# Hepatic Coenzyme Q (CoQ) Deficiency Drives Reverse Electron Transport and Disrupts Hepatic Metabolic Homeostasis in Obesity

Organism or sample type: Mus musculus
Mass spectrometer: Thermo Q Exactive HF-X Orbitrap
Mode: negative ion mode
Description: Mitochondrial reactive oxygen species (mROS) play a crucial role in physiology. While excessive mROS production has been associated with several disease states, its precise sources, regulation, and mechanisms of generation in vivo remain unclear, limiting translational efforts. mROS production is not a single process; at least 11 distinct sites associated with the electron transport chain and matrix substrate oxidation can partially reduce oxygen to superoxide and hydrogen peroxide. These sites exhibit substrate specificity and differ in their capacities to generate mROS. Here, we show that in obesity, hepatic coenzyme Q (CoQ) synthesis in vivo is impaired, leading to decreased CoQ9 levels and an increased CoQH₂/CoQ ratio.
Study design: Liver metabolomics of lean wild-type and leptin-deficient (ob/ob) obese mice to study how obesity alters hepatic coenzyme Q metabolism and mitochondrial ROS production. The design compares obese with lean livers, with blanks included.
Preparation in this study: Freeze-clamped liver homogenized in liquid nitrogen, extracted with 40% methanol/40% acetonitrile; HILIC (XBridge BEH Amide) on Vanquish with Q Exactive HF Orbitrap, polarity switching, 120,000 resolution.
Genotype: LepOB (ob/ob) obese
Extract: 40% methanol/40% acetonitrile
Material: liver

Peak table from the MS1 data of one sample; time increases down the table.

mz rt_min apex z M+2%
192.912 12.96 1.4e5 - -
99.926 12.96 1.2e5 - -
114.934 12.96 7.9e4 - -
273.883 12.96 7.6e4 1 9
196.902 12.96 6.0e4 - -
118.927 12.96 4.2e4 - -
274.879 12.96 3.7e4 1 21
144.916 12.96 2.6e4 - -
255.881 12.96 2.3e4 - -
270.889 12.96 2.1e4 - -
134.895 12.96 2.0e4 - -
237.953 12.96 1.8e4 - -
118.942 12.96 1.3e4 - -
100.926 12.96 1.3e4 - -
141.921 12.96 1.2e4 - -
236.953 12.99 1.4e5 - -
350.861 12.99 5.4e4 1 43
273.891 12.99 3.7e4 - -
314.931 12.99 2.9e4 - -
196.905 12.99 2.3e4 - -
426.022 12.99 2.2e4 - -
176.895 12.99 2.0e4 - -
177.903 12.99 1.2e4 - -
78.959 13.01 1.3e5 - -
535.085 13.01 2.7e4 2 -
282.958 13.01 2.3e4 - -
260.976 13.03 2.5e4 - -
174.947 13.03 1.9e4 - -
276.941 13.03 1.7e4 - -
156.944 13.09 3.8e4 - -
191.020 13.11 5.9e4 - -
358.945 13.13 1.5e4 - -
230.151 13.20 1.2e4 - -
304.188 13.22 2.5e4 - -
134.866 13.30 8.5e4 - -
254.961 13.32 3.8e4 - -
140.987 13.32 1.8e4 - -
100.986 13.34 1.5e5 - -
176.984 13.34 9.9e4 - -
179.038 13.37 7.9e4 - -
156.945 13.37 4.9e4 - -
182.989 13.37 2.5e4 - -
293.891 13.37 1.7e4 - -
220.945 13.39 1.6e4 - -
136.862 13.46 2.5e4 - -
229.081 13.49 1.9e4 - -
319.064 13.49 1.3e4 - -
185.091 13.51 3.7e4 - -
121.014 13.51 1.5e4 - -
227.102 13.53 1.1e5 1 -
198.991 13.58 2.8e4 - -
172.918 13.58 1.4e4 - -
158.911 13.68 1.1e5 - -
256.961 13.68 4.8e4 - -
156.944 13.68 4.5e4 - -
192.879 13.68 2.5e4 - -
178.984 13.68 2.4e4 - -
172.999 13.68 1.7e4 - -
94.997 13.68 1.7e4 - -
313.931 13.73 4.7e4 - -
158.910 13.75 1.4e5 - -
156.999 13.75 2.2e4 - -
140.987 13.75 1.8e4 - -
172.916 13.75 1.7e4 - -
336.964 13.75 1.4e4 - -
159.887 13.80 2.8e4 - -
146.966 13.80 2.5e4 - -
216.796 13.80 1.2e4 - -
334.939 13.82 1.5e4 - -
232.764 13.89 1.3e5 - -
230.766 13.89 8.9e4 - -
234.762 13.89 8.5e4 - -
114.920 13.89 6.0e4 - -
160.908 13.89 5.7e4 - -
212.800 13.89 2.1e4 - -
214.798 13.89 1.8e4 - -
94.998 13.89 1.6e4 - -
176.818 13.89 1.5e4 - -
158.911 13.92 1.2e5 - -
116.900 13.92 6.9e4 - -
116.918 13.92 2.7e4 - -
173.000 13.92 1.7e4 - -
141.047 13.92 1.7e4 - -
236.759 13.94 2.7e4 - -
118.897 13.94 2.3e4 - -
179.038 13.97 7.4e4 - -
178.816 13.97 2.0e4 - -
290.188 13.97 1.6e4 - -
178.986 14.09 1.5e4 - -
161.885 14.21 1.3e4 - -
94.998 14.21 1.2e4 - -
158.910 14.28 8.2e4 - -
178.985 14.58 2.1e4 - -
94.997 14.58 1.5e4 - -
158.910 14.60 1.0e5 - -
198.954 14.60 9.7e4 - -
172.974 14.60 1.3e4 - -
428.932 14.63 2.8e4 - -
173.000 14.63 1.6e4 - -
217.062 14.63 1.6e4 - -
94.964 14.63 1.6e4 - -
280.957 14.65 1.4e5 - -
249.841 14.65 1.2e5 - -
322.968 14.65 1.1e5 - -
125.900 14.65 1.1e5 - -
96.977 14.65 1.1e5 - -
82.030 14.65 1.1e5 - -
103.957 14.65 1.1e5 - -
176.984 14.65 9.8e4 - -
230.766 14.65 9.7e4 - -
223.799 14.65 8.7e4 - -
221.801 14.65 8.6e4 - -
114.921 14.65 8.4e4 - -
203.835 14.65 8.1e4 - -
346.929 14.65 7.8e4 - -
205.833 14.65 7.1e4 - -
304.918 14.65 6.8e4 - -
264.926 14.65 6.5e4 - -
362.960 14.65 6.5e4 - -
116.899 14.65 5.6e4 - -
225.796 14.65 5.1e4 - -
210.959 14.65 4.7e4 - -
235.954 14.65 4.5e4 - -
386.921 14.65 4.3e4 - -
380.904 14.65 4.1e4 - -
138.860 14.65 3.8e4 - -
340.912 14.65 3.6e4 - -
206.950 14.65 3.6e4 - -
370.890 14.65 3.6e4 - -
134.973 14.65 3.6e4 - -
212.835 14.65 3.2e4 - -
222.915 14.65 3.1e4 - -
251.839 14.65 2.8e4 - -
336.776 14.65 2.5e4 - -
238.946 14.65 2.5e4 - -
214.833 14.65 2.4e4 - -
236.992 14.65 2.1e4 - -
203.853 14.65 2.0e4 - -
462.907 14.65 1.8e4 - -
180.935 14.65 1.8e4 - -
328.879 14.65 1.8e4 - -
176.817 14.65 1.8e4 - -
294.765 14.65 1.6e4 - -
446.876 14.65 1.6e4 - -
192.949 14.65 1.5e4 - -
182.013 14.65 1.4e4 - -
404.865 14.65 1.3e4 - -
197.998 14.65 1.3e4 - -
334.778 14.65 1.3e4 - -
262.908 14.67 1.9e4 - -
298.901 14.67 1.6e4 - -
257.999 14.67 1.4e4 - -
140.986 14.72 1.8e4 - -
158.910 14.86 1.2e5 - -
207.830 14.86 2.1e4 - -
232.764 14.89 1.2e5 - -
234.762 14.89 8.5e4 - -
216.945 14.89 1.2e4 - -
410.882 14.91 1.4e4 - -
338.774 14.91 1.3e4 - -
158.910 14.93 1.0e5 - -
96.978 14.93 9.2e4 - -
141.048 15.02 1.8e4 - -
94.998 15.02 1.4e4 - -
136.863 15.09 1.1e5 - -
330.964 15.28 1.4e4 - -
236.953 15.31 4.1e4 - -
504.918 15.31 1.7e4 - -
364.873 15.31 1.6e4 - -
372.974 15.31 1.2e4 - -
422.915 15.36 4.2e4 - -
216.945 15.36 2.1e4 - -
140.987 15.36 1.6e4 - -
338.999 15.40 7.3e4 - -
290.971 15.40 7.0e4 1 -
398.954 15.40 4.6e4 1 -
248.961 15.40 4.2e4 - -
165.020 15.40 3.9e4 - -
356.943 15.40 3.8e4 - -
235.974 15.40 3.6e4 - -
202.027 15.40 2.8e4 1 -
176.997 15.40 2.4e4 - -
232.929 15.40 1.9e4 - -
176.989 15.40 1.4e4 - -
175.996 15.43 8.8e4 - -
332.982 15.43 7.8e4 1 -
414.985 15.43 4.8e4 - -
456.995 15.43 3.7e4 - -
438.946 15.43 3.1e4 - -
156.997 15.45 2.2e4 - -
316.951 15.45 2.0e4 - -
178.816 15.45 1.2e4 - -
158.911 15.47 9.3e4 - -
260.952 15.47 1.8e4 - -
239.872 15.47 1.5e4 - -
224.993 15.47 1.4e4 - -
374.992 15.49 1.3e5 1 -
236.916 15.49 1.2e5 - -
238.912 15.49 9.1e4 - -
178.945 15.49 6.0e4 - -
294.942 15.49 4.2e4 - -
240.871 15.49 4.1e4 - -
274.940 15.49 4.1e4 - -
296.937 15.49 2.9e4 - -
237.871 15.49 2.7e4 - -
156.943 15.49 2.7e4 - -
480.957 15.49 2.7e4 - -
314.894 15.49 2.5e4 1 49
238.870 15.49 2.5e4 - -
234.872 15.49 2.3e4 - -
300.010 15.49 2.0e4 - -
136.975 15.49 2.0e4 - -
237.916 15.49 1.9e4 - -
242.873 15.49 1.9e4 - -
496.988 15.49 1.8e4 - -
200.986 15.49 1.7e4 - -
177.949 15.49 1.7e4 - -
236.871 15.49 1.6e4 - -
315.927 15.49 1.5e4 - -
240.908 15.49 1.5e4 - -
562.960 15.49 1.3e4 - -
556.943 15.49 1.3e4 - -
520.949 15.49 1.3e4 - -
580.904 15.49 1.3e4 - -
254.959 15.52 2.5e4 - -
196.905 15.52 1.8e4 - -
217.062 15.52 1.6e4 - -
141.921 15.52 1.3e4 - -
463.012 15.52 1.3e4 - -
117.929 15.55 1.2e5 1 -
273.891 15.55 7.9e4 - -
192.912 15.55 7.8e4 - -
114.934 15.55 5.0e4 - -
255.881 15.55 4.1e4 - -
144.916 15.55 3.3e4 - -
118.927 15.55 2.9e4 - -
196.902 15.55 2.5e4 - -
177.903 15.55 1.9e4 - -
274.880 15.55 1.8e4 - -
351.869 15.55 1.5e4 - -
100.926 15.55 1.3e4 - -
191.020 15.57 7.5e4 - -
276.941 15.57 2.1e4 - -
78.959 15.59 8.8e4 - -
195.051 15.59 6.0e4 - -
381.009 15.59 5.8e4 - -
175.953 15.59 2.6e4 - -
176.843 15.59 2.4e4 - -
75.009 15.59 2.2e4 - -
178.841 15.59 1.4e4 - -
178.973 15.61 3.4e4 - -
178.984 15.64 5.8e4 - -
136.991 15.64 3.0e4 - -
184.994 15.66 1.4e4 - -
154.062 15.69 2.2e4 - -
174.947 15.69 1.7e4 - -
197.998 15.74 3.1e4 - -
100.986 15.78 1.2e5 - -
197.994 15.78 1.0e5 - -
179.038 15.78 8.3e4 - -
221.031 15.78 5.4e4 - -
257.016 15.78 4.1e4 - -
147.030 15.78 2.1e4 - -
187.098 15.78 1.6e4 - -
172.875 15.78 1.4e4 - -
227.005 15.81 6.3e4 - -
172.917 15.81 2.8e4 - -
167.984 15.81 2.7e4 - -
434.932 15.81 1.4e4 - -
141.048 15.81 1.3e4 - -
171.067 15.81 1.2e4 - -
178.984 15.83 4.9e4 - -
244.961 15.83 3.9e4 - -
278.001 15.83 1.6e4 - -
276.943 15.83 1.6e4 - -
173.000 15.88 2.7e4 - -
134.973 15.91 3.4e4 - -
250.982 15.91 2.2e4 - -
96.970 15.93 1.3e5 - -
94.997 15.93 2.0e4 - -
175.962 15.93 1.5e4 - -
192.949 16.03 1.4e4 - -
173.001 16.05 1.8e4 - -
172.833 16.15 2.3e4 - -
173.041 16.15 1.4e4 - -
121.014 16.15 1.3e4 - -
194.940 16.15 1.3e4 - -
94.998 16.18 2.4e4 - -
94.964 16.25 2.2e4 - -
172.917 16.27 3.6e4 - -
175.954 16.27 2.3e4 - -
194.940 16.27 1.5e4 - -
226.951 16.27 1.4e4 - -
121.014 16.27 1.4e4 - -
94.997 16.32 1.6e4 - -
96.970 16.35 9.7e4 - -
156.999 16.35 3.4e4 - -
178.984 16.38 4.5e4 - -
172.999 16.38 3.4e4 - -
276.943 16.38 1.5e4 - -
94.998 16.40 2.2e4 - -
121.014 16.42 1.4e4 - -
94.964 16.47 2.1e4 - -
121.014 16.50 1.3e4 - -
173.041 16.59 1.5e4 - -
173.000 16.61 2.7e4 - -
178.984 16.78 3.1e4 - -
121.014 16.78 1.4e4 - -
140.987 16.80 1.4e4 - -
121.014 16.95 1.4e4 - -
173.001 16.99 2.1e4 - -
140.986 17.02 1.5e4 - -
273.883 17.13 2.6e4 - -
96.970 17.18 8.4e4 - -
178.984 17.18 2.9e4 - -
350.861 17.18 2.4e4 1 37
272.883 17.20 1.3e5 - -
94.997 17.20 2.4e4 - -
173.000 17.22 2.4e4 - -
180.840 17.22 1.5e4 - -
121.014 17.22 1.4e4 - -
141.048 17.29 1.3e4 - -
178.983 17.32 3.7e4 - -
352.946 17.32 1.9e4 - -
194.940 17.32 1.5e4 - -
123.902 17.34 1.4e5 - -
172.917 17.34 2.8e4 - -
94.964 17.34 2.6e4 - -
196.905 17.34 1.2e4 - -
179.038 17.41 7.8e4 - -
144.976 17.41 4.0e4 - -
94.998 17.43 2.4e4 - -
221.082 17.43 2.1e4 - -
252.970 17.46 9.5e4 - -
161.046 17.46 3.0e4 - -
238.946 17.46 2.4e4 - -
263.013 17.46 1.8e4 - -
162.960 17.48 8.5e4 - -
214.985 17.48 7.2e4 - -
210.959 17.48 6.2e4 - -
234.976 17.48 5.7e4 - -
264.926 17.48 4.6e4 - -
214.969 17.48 2.6e4 - -
370.890 17.48 2.1e4 - -
328.984 17.48 2.0e4 - -
157.006 17.48 2.0e4 - -
486.974 17.48 1.7e4 - -
298.901 17.48 1.6e4 - -
462.907 17.48 1.3e4 - -
134.866 17.50 1.5e5 - -
286.974 17.50 3.8e4 - -
198.954 17.52 9.5e4 - -
98.972 17.52 8.9e4 - -
304.918 17.52 6.3e4 - -
178.984 17.52 4.5e4 - -
172.916 17.52 4.2e4 - -
160.908 17.52 4.0e4 - -
158.909 17.52 3.6e4 - -
304.928 17.52 2.7e4 - -
178.843 17.52 2.5e4 - -
173.041 17.52 1.8e4 - -
233.982 17.52 1.6e4 - -
234.983 17.52 1.5e4 - -
270.856 17.52 1.5e4 - -
257.999 17.57 1.6e4 - -
338.894 17.57 1.3e4 - -
116.918 17.61 1.6e4 - -
101.025 17.61 1.4e4 - -
270.926 17.64 3.9e4 - -
175.954 17.64 3.1e4 - -
192.949 17.64 2.8e4 - -
173.082 17.66 2.6e4 - -
173.000 17.69 3.8e4 - -
78.967 17.69 3.2e4 - -
172.833 17.69 2.9e4 - -
216.924 17.69 1.5e4 - -
156.944 17.71 1.2e5 - -
294.888 17.71 4.9e4 - -
156.999 17.71 4.3e4 - -
136.936 17.71 2.0e4 - -
136.991 17.74 3.6e4 - -
168.981 17.74 1.8e4 - -
316.982 17.74 1.4e4 - -
370.869 17.76 1.5e5 1 18
312.899 17.76 7.4e4 - -
293.891 17.76 7.2e4 - -
156.001 17.76 6.9e4 - -
293.945 17.76 4.7e4 1 -
156.005 17.76 3.1e4 - -
352.929 17.76 2.5e4 - -
121.014 17.76 2.2e4 - -
430.836 17.76 1.9e4 - -
316.928 17.76 1.7e4 - -
214.914 17.76 1.6e4 - -
82.030 17.78 9.3e4 - -
336.964 17.78 2.7e4 - -
288.909 17.78 1.9e4 - -
334.939 17.83 8.1e4 1 -
233.979 17.83 6.2e4 - -
175.962 17.83 2.1e4 - -
